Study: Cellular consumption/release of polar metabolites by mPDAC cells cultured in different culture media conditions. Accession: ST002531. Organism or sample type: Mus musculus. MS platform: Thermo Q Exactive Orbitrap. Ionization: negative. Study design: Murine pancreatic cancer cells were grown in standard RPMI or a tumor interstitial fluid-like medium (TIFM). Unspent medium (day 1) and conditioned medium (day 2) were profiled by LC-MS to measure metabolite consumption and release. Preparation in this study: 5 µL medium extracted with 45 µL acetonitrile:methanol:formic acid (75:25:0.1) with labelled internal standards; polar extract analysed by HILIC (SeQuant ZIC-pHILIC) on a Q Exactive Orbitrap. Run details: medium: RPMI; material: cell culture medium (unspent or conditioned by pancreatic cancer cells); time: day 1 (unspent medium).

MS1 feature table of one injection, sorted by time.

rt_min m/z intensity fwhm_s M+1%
14.14 312.901 7.1e4 92 -
14.14 172.971 6.8e4 25 -
14.14 185.092 4.0e4 22 -
14.14 275.937 2.5e4 30 -
14.14 170.084 2.3e4 25 -
14.14 753.662 1.9e4 41 -
14.16 172.952 7.9e4 41 -
14.16 314.888 3.2e4 57 -
14.18 94.994 1.2e5 17 -
14.18 115.004 3.9e4 14 -
14.18 638.232 3.5e4 14 -
14.18 159.561 2.9e4 14 -
14.18 172.938 2.5e4 14 -
14.18 159.499 1.8e4 24 -
14.20 392.866 2.2e4 34 -
14.22 865.189 2.2e4 31 -
14.22 99.009 2.1e4 10 -
14.24 162.962 5.7e4 92 -
14.24 293.893 3.7e4 56 -
14.24 314.933 2.6e4 45 -
14.24 294.891 2.3e4 88 -
14.24 523.379 2.1e4 11 -
14.26 124.041 1.9e4 37 -
14.26 414.879 1.8e4 17 -
14.28 350.863 4.9e4 19 -
14.28 351.863 2.0e4 16 -
14.28 159.067 1.9e4 24 -
14.28 340.960 1.8e4 8 -
14.30 172.971 6.9e4 5 -
14.30 211.933 2.1e4 19 -
14.32 273.885 6.4e4 22 -
14.32 274.882 3.6e4 25 -
14.32 94.968 2.1e4 32 -
14.32 209.011 2.1e4 10 -
14.34 484.883 3.7e4 13 -
14.34 335.046 2.5e4 5 -
14.34 252.926 1.9e4 14 -
14.34 126.057 1.9e4 13 -
14.36 328.928 4.3e4 75 -
14.38 668.098 1.9e4 10 -
14.38 118.928 1.8e4 29 -
14.38 372.868 1.8e4 12 -
14.40 172.971 6.4e4 5 -
14.40 662.390 1.9e4 12 -
14.40 127.012 1.9e4 20 -
14.42 290.896 4.9e4 25 -
14.42 368.874 2.0e4 23 -
14.42 90.019 1.9e4 13 -
14.44 116.036 2.3e4 54 -
14.44 159.500 1.9e4 33 -
14.46 115.004 4.0e4 13 -
14.46 292.202 2.4e4 43 -
14.48 350.360 2.0e4 111 -
14.50 94.993 1.3e5 11 -
14.50 865.160 2.1e4 6 -
14.50 363.054 1.9e4 6 -
14.50 154.088 1.9e4 78 -
14.50 173.963 1.9e4 62 -
14.50 121.042 1.8e4 14 -
14.52 173.096 6.6e4 15 -
14.52 104.004 4.1e4 33 -
14.52 94.990 4.0e4 15 -
14.52 347.072 3.8e4 30 -
14.52 159.558 3.6e4 25 -
14.52 424.092 3.0e4 6 -
14.52 409.201 2.7e4 15 -
14.52 118.052 2.5e4 12 -
14.52 95.041 2.3e4 7 -
14.52 94.922 2.2e4 8 -
14.52 293.065 1.9e4 38 -
14.54 257.088 7.0e4 32 -
14.54 271.083 2.6e4 25 46
14.54 373.069 2.4e4 29 -
14.54 662.408 2.1e4 26 -
14.54 335.087 2.0e4 8 -
14.56 134.029 2.2e4 19 -
14.56 553.913 2.1e4 10 -
14.58 717.428 3.0e4 15 -
14.58 125.901 1.8e4 76 -
14.60 173.114 1.0e5 8 -
14.60 370.204 3.2e4 23 -
14.60 138.020 2.6e4 56 -
14.60 173.090 2.4e4 26 -
14.60 173.119 2.0e4 17 -
14.62 174.103 1.7e5 19 -
14.62 156.079 1.1e5 21 -
14.62 169.100 1.1e5 27 -
14.62 695.447 7.1e4 14 30
14.62 91.031 2.9e4 20 -
14.62 229.063 2.5e4 29 -
14.62 723.448 2.1e4 18 -
14.62 163.989 1.9e4 180 -
14.62 74.025 1.9e4 69 -
14.64 521.331 2.2e5 17 22
14.64 353.239 9.5e4 19 -
14.64 178.123 8.6e4 20 -
14.64 375.221 7.2e4 23 -
14.64 115.004 3.9e4 7 -
14.64 423.934 2.1e4 68 -
14.64 170.084 2.0e4 50 -
14.64 275.937 1.9e4 10 -
14.64 445.196 1.9e4 15 -
14.66 527.351 1.0e5 15 24
14.66 543.313 7.6e4 17 23
14.66 583.333 7.1e4 14 26
14.66 565.296 3.9e4 19 -
14.66 549.333 3.3e4 18 -
14.66 251.096 3.1e4 13 -
14.66 115.961 1.8e4 30 -
14.68 701.467 4.3e4 14 -
14.68 409.733 2.7e4 14 -
14.68 180.123 2.7e4 23 -
14.68 221.156 2.4e4 50 -
14.68 571.316 2.2e4 20 -
14.68 83.037 2.1e4 85 -
14.70 173.098 9.6e4 20 -
14.70 201.108 6.1e4 32 -
14.70 173.129 2.3e4 14 -
14.70 173.076 2.2e4 8 -
14.70 335.055 2.1e4 5 -
14.72 136.100 1.2e5 21 -
14.72 172.971 6.9e4 19 -
14.72 154.063 4.2e4 31 -
14.72 173.115 3.9e4 7 -
14.72 589.353 2.7e4 19 -
14.72 173.093 1.9e4 12 -
14.74 865.167 2.2e4 11 -
14.74 213.086 1.9e4 14 -
14.76 115.004 3.7e4 8 -
14.76 178.061 3.0e4 35 -
14.76 103.004 3.0e4 10 -
14.76 256.238 2.8e4 32 -
14.76 95.041 2.3e4 23 -
14.76 142.052 2.0e4 99 -
14.78 94.994 1.5e5 18 -
14.78 391.183 6.0e4 27 -
14.78 159.560 4.0e4 32 -
14.78 475.165 2.6e4 29 -
14.78 94.922 2.3e4 13 -
14.82 638.214 3.3e4 12 -
14.82 159.617 2.1e4 55 -
14.82 662.406 1.9e4 11 -
14.84 279.071 5.2e4 37 -
14.84 196.091 2.4e4 32 -
14.86 235.080 7.2e4 39 -
14.86 301.053 5.5e4 21 -
14.86 257.927 2.0e4 46 -
14.88 94.972 3.5e4 10 -
14.88 176.953 1.9e4 26 -
14.90 408.668 2.2e4 20 -
14.92 154.961 2.4e4 10 -
14.94 159.563 3.5e4 6 -
14.94 237.952 3.2e4 18 -
14.96 172.951 7.7e4 20 -
14.98 94.994 1.6e5 10 -
14.98 77.970 2.5e4 29 -
15.00 98.805 2.1e4 10 -
15.00 167.006 2.0e4 11 -
15.00 115.929 1.9e4 7 -
15.02 314.933 2.1e4 24 -
15.02 523.381 2.0e4 21 -
15.04 145.099 9.0e4 35 -
15.04 115.004 3.7e4 12 -
15.04 424.065 3.1e4 6 -
15.04 638.227 2.9e4 12 -
15.04 463.825 1.8e4 21 -
15.05 124.002 2.5e4 101 -
15.05 315.851 2.0e4 13 -
15.07 134.962 2.0e4 20 -
15.07 87.317 1.9e4 36 -
15.09 391.911 1.8e4 29 -
15.11 368.874 7.3e4 50 -
15.13 194.915 3.5e4 44 -
15.13 294.890 2.0e4 19 -
15.13 118.010 2.0e4 53 -
15.15 116.036 2.3e4 11 -
15.15 159.618 2.0e4 61 -
15.15 74.994 2.0e4 64 -
15.15 257.927 1.8e4 23 -
15.17 290.896 1.7e5 50 -
15.17 194.898 4.7e4 18 -
15.17 369.874 2.3e4 34 -
15.17 498.832 2.1e4 14 -
15.17 274.890 2.0e4 29 -
15.19 115.004 3.5e4 10 -
15.19 236.872 3.0e4 43 -
15.19 118.952 1.9e4 19 -
15.21 196.912 7.9e4 47 -
15.21 194.917 5.5e4 39 -
15.21 143.917 3.7e4 26 -
15.21 492.561 2.2e4 59 -
15.21 103.702 2.0e4 24 -
15.21 371.871 2.0e4 63 -
15.21 466.873 1.8e4 30 -
15.23 270.891 6.4e4 52 -
15.25 115.921 2.5e4 49 -
15.25 151.064 2.2e4 44 -
15.27 352.860 4.3e4 36 -
15.27 112.986 1.9e4 139 -
15.29 114.935 9.7e4 57 -
